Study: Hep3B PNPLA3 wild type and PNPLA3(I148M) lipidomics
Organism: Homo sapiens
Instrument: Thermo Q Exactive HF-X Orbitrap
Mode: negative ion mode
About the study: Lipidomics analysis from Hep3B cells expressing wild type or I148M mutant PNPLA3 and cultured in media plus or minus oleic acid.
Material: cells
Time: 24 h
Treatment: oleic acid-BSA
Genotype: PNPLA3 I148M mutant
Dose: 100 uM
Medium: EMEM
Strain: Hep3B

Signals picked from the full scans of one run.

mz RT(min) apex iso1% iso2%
214.496 9.79 1.3e5 - -
900.576 9.79 1.1e5 - -
978.492 9.79 5.9e4 - -
714.508 9.80 2.0e5 - -
910.505 9.80 1.2e5 - -
889.521 9.80 8.7e4 - -
829.593 9.80 8.5e4 - -
844.525 9.80 5.0e4 - -
847.541 9.80 4.7e4 - -
819.519 9.82 2.5e5 48 -
645.498 9.82 7.2e4 - -
271.228 9.82 4.3e4 - -
299.259 9.82 3.6e4 - -
1013.492 9.83 2.1e5 40 -
764.525 9.83 2.0e5 43 -
473.283 9.83 1.6e5 - -
727.600 9.83 1.3e5 - -
891.237 9.83 1.2e5 - -
875.932 9.83 1.1e5 - -
1081.478 9.83 1.1e5 82 -
816.608 9.83 1.1e5 - -
1155.483 9.83 9.7e4 - -
1572.082 9.83 9.1e4 102 -
884.048 9.83 9.1e4 - -
236.105 9.83 8.1e4 - -
747.617 9.84 2.7e5 - -
1768.075 9.84 2.4e5 85 48
1087.495 9.84 1.8e5 60 -
481.332 9.84 1.4e5 46 -
884.437 9.84 1.2e5 - -
729.614 9.84 1.1e5 - -
1613.062 9.84 1.1e5 89 -
715.511 9.84 1.0e5 - -
922.611 9.84 9.8e4 - -
210.884 9.84 8.0e4 - -
1149.463 9.84 7.8e4 - -
220.889 9.84 7.3e4 - -
297.162 9.84 7.2e4 - -
302.828 9.84 6.8e4 - -
764.606 9.84 6.3e4 - -
